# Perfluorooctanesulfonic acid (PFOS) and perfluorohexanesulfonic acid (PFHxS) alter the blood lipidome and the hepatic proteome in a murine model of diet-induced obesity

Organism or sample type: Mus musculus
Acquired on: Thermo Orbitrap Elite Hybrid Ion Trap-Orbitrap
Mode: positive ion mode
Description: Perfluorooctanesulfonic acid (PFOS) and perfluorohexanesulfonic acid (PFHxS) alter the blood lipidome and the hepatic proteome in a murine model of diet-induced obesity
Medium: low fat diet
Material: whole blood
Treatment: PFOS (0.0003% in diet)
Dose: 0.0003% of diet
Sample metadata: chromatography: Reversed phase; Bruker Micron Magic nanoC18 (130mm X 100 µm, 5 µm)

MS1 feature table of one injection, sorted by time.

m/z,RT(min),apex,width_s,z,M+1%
363.289,35.71,1.4e3,15,-,-
566.069,35.71,1.2e3,30,-,-
636.366,35.71,1.1e3,21,-,-
703.422,35.73,3.4e3,114,-,-
417.039,35.73,3.1e3,48,-,-
471.365,35.73,2.2e3,231,-,-
475.055,35.73,2.1e3,178,-,-
389.305,35.73,1.5e3,46,-,-
658.471,35.73,1.4e3,111,-,-
546.487,35.73,1.4e3,141,-,-
449.114,35.73,1.1e3,29,-,-
692.405,35.73,1.1e3,18,-,-
515.281,35.76,1.8e3,12,-,-
357.260,35.76,1.7e3,258,-,-
748.450,35.76,1.4e3,55,-,-
393.261,35.76,1.1e3,19,-,-
559.307,35.82,3.6e3,12,-,-
719.463,35.82,1.3e3,33,-,-
736.431,35.82,9.6e2,24,-,-
647.359,35.88,8.0e3,15,-,-
691.384,35.88,7.5e3,15,-,-
603.333,35.88,6.6e3,16,-,-
405.166,35.88,5.6e3,11,-,-
735.410,35.88,5.3e3,15,-,-
730.455,35.88,5.1e3,15,-,-
686.429,35.88,4.4e3,15,-,-
653.333,35.88,4.2e3,119,-,-
642.403,35.88,3.7e3,12,-,-
779.436,35.88,3.5e3,15,-,-
697.359,35.88,3.4e3,102,1,33
609.307,35.88,2.8e3,106,-,-
669.402,35.88,2.5e3,37,-,-
625.377,35.88,2.3e3,16,-,-
741.385,35.88,2.2e3,110,-,-
401.215,35.88,2.0e3,49,-,-
587.325,35.88,2.0e3,122,-,-
785.411,35.88,1.6e3,99,-,-
829.439,35.88,1.1e3,22,-,-
415.357,35.88,1.0e3,24,-,-
423.228,35.94,3.2e3,15,-,-
